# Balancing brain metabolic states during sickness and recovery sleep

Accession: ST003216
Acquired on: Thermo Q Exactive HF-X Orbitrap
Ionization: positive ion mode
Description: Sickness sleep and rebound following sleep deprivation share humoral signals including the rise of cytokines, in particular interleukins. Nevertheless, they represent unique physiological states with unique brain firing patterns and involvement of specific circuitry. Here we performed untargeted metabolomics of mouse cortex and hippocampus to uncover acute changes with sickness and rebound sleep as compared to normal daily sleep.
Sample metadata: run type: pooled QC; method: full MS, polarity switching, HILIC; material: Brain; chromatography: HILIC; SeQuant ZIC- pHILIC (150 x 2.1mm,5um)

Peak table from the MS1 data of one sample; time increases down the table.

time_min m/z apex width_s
4.06 294.0999 1.3e6 16
4.06 136.0648 8.0e5 13
4.06 266.8319 4.2e5 11
4.06 371.0807 3.4e5 18
4.08 67.0247 5.5e6 12
4.08 67.2755 5.9e5 9
4.08 178.0716 2.8e5 7
4.10 372.0771 1.0e6 25
4.10 272.0960 5.6e5 11
4.10 67.2757 5.3e5 16
4.12 137.0587 1.9e6 17
4.12 268.1137 1.8e6 21
4.12 119.0351 9.0e5 19
4.12 268.0820 6.4e5 12
4.12 543.1858 5.9e5 12
4.14 268.0958 4.8e6 18
4.14 270.1102 1.3e6 20
4.14 390.0875 1.1e6 24
4.14 461.1805 7.2e5 16
4.14 276.1954 5.1e5 114
4.14 271.1106 4.9e5 11
4.14 212.0889 4.4e5 29
4.14 214.0989 4.1e5 92
4.14 389.0912 3.4e5 23
4.14 168.0688 3.4e5 65
4.14 117.0909 3.0e5 68
4.16 194.0844 5.0e6 59
4.16 108.0806 3.8e5 46
4.16 155.1065 2.9e5 89
4.17 268.1379 2.4e6 9
4.17 172.2058 8.0e5 19
4.17 268.0858 5.0e5 12
4.19 85.0759 2.1e6 6
4.19 268.0705 1.3e6 11
4.19 136.0744 6.6e5 10
4.19 126.0661 4.4e5 27
4.19 320.2426 3.4e5 16
4.19 117.0657 3.2e5 8
4.19 152.0817 2.8e5 24
4.21 171.1126 3.8e6 18
4.21 136.0497 4.4e5 11
4.23 191.0854 3.5e5 105
4.23 383.2169 2.8e5 98
4.25 268.1162 6.5e5 24
4.25 118.0497 2.6e5 15
4.27 136.0653 4.7e5 17
4.27 289.2479 3.3e5 14
4.29 125.0708 4.9e6 39
4.29 118.0861 3.8e6 19
4.29 135.1015 3.1e6 16
4.29 166.0973 1.4e6 146
4.29 122.0963 3.0e5 56
4.31 258.1696 9.7e5 12
4.31 159.0650 3.9e5 81
4.32 98.0712 2.2e6 7
4.32 73.0759 1.7e6 5
4.32 412.1626 8.1e5 19
4.32 368.1367 2.8e5 15
4.34 212.0902 3.9e5 10
4.34 325.1535 3.4e5 15
4.36 317.0991 5.8e6 15
4.36 199.0364 7.3e5 15
4.36 276.1800 4.5e5 17
4.36 206.1021 3.4e5 24
4.36 227.1247 3.1e5 11
4.38 115.0631 6.4e5 16
4.38 212.1211 3.2e5 17
4.38 331.2221 2.7e5 14
4.40 212.0985 6.3e5 7
4.40 411.1664 2.7e5 15
4.42 123.1167 5.6e5 20
4.42 114.0766 4.1e5 12
4.42 151.0979 2.6e5 18
4.44 171.1126 4.2e6 14
4.44 210.1143 5.0e5 10
4.46 254.1401 4.0e6 11
4.46 71.0491 2.1e6 7
4.46 160.0967 1.4e6 6
4.46 253.1438 8.3e5 11
4.46 219.1032 3.7e5 10
4.46 340.1767 3.2e5 10
4.47 237.1137 2.5e6 11
4.47 85.0759 1.3e6 5
4.47 236.1173 5.7e5 10
4.47 259.0956 4.5e5 11
4.49 130.0498 1.5e6 37
4.49 115.0865 5.0e5 11
4.51 167.0911 2.9e5 15
4.53 201.0927 2.7e5 12
4.53 111.0916 2.7e5 17
4.55 241.2033 3.3e6 24
4.55 385.2061 5.4e5 25
4.55 447.1805 4.6e5 18
4.55 281.1462 4.6e5 8
4.57 187.1076 4.7e5 17
4.57 161.0919 2.7e5 12
4.59 159.0627 2.8e6 18
4.59 302.1253 9.9e5 17
4.59 319.0956 9.8e5 17
4.59 299.1696 6.8e5 19
4.61 171.1127 6.0e6 46
4.61 303.1216 4.3e6 16
4.61 384.2029 3.7e6 25
4.61 228.2320 2.5e6 24
4.61 423.1821 1.9e6 26
4.61 158.1175 8.2e5 24
4.61 137.0764 4.7e5 10
4.61 186.0931 3.6e5 22
4.61 111.0440 3.4e5 16
4.61 451.2449 3.1e5 18
4.61 356.1538 2.9e5 27
4.62 130.0498 2.9e6 8
4.62 245.1188 8.9e5 19
4.62 105.0739 5.0e5 32
4.62 215.1083 4.8e5 17
4.64 160.0967 4.1e6 11
4.64 80.0494 1.4e6 12
4.64 82.0650 8.1e5 17
4.64 112.0756 8.0e5 20
4.66 297.1700 1.7e6 18
4.66 166.0723 1.2e6 13
4.66 424.2024 8.9e5 18
4.66 442.2254 3.2e5 21
4.66 271.0920 3.2e5 17
4.68 280.1435 6.0e6 20
4.68 425.1988 1.7e6 19
4.68 89.0596 8.1e5 21
4.68 262.1329 7.0e5 21
4.68 129.1045 6.4e5 10
4.68 445.1642 3.3e5 28
4.68 154.0921 2.8e5 12
4.70 137.0840 1.2e6 10
4.70 137.0836 1.2e6 8
4.70 212.0991 5.2e5 10
4.70 266.1231 4.0e5 17
4.70 154.1112 3.1e5 11
4.72 263.1293 3.0e6 21
4.72 255.1435 2.6e6 18
4.72 137.0849 4.1e5 9
4.72 159.0650 2.7e5 28
4.72 125.0362 2.7e5 19
4.74 113.0345 1.8e6 6
4.74 528.2619 4.7e5 26
4.76 383.2065 8.1e5 25
4.76 304.2994 4.8e5 28
4.76 126.1025 4.1e5 6
4.76 462.2925 2.7e5 14
4.77 85.0760 1.3e6 5
4.77 103.0865 4.1e5 9
4.77 456.2457 3.7e5 16
4.77 212.0889 2.9e5 18
4.79 218.1385 4.3e6 26
4.79 135.1015 3.1e6 32
4.79 182.1604 1.1e6 16
4.81 113.0345 3.9e6 9
4.81 130.0498 3.0e6 20
4.81 258.0808 8.5e5 33
4.81 267.0584 5.2e5 12
4.81 446.2184 3.4e5 16
4.81 212.1008 3.2e5 14
4.83 197.1131 4.0e6 8
4.83 102.0661 1.4e6 5
4.83 245.0766 1.3e6 14
4.83 205.0989 3.0e5 8
4.85 229.1544 6.0e5 34
4.85 219.1418 4.1e5 29
4.91 130.0862 1.4e6 12
4.91 101.0709 1.1e6 16
4.91 85.0760 9.5e5 5
4.91 122.0711 5.4e5 6
4.91 111.0916 4.8e5 7
4.91 151.0979 3.1e5 7
4.94 330.0592 2.4e6 38
4.94 121.0752 3.9e5 5
4.94 121.0688 3.0e5 9
4.98 101.0709 1.3e6 10
4.98 122.0689 1.0e6 18
5.02 102.0661 5.8e6 17
5.06 240.1088 1.9e6 21
5.06 121.0612 6.8e5 15
5.06 121.0744 6.1e5 14
5.06 273.0838 5.5e5 12
5.06 123.0761 2.7e5 17
5.08 197.0780 3.9e5 15
5.08 137.0582 3.7e5 9
5.10 175.0017 2.7e5 14
5.11 159.0276 6.7e5 16
5.13 101.0709 1.9e6 40
5.13 112.0868 1.2e6 9
5.13 73.0760 1.1e6 7
5.13 140.0817 9.2e5 7
5.13 84.0556 9.1e5 7
5.13 136.0869 4.5e5 7
5.13 179.0927 4.2e5 8
5.13 123.0664 4.0e5 7
5.13 151.0979 3.9e5 8
5.13 154.0974 3.7e5 7
5.13 152.0818 3.6e5 8
5.13 170.0923 3.5e5 11
5.13 163.0978 3.3e5 6
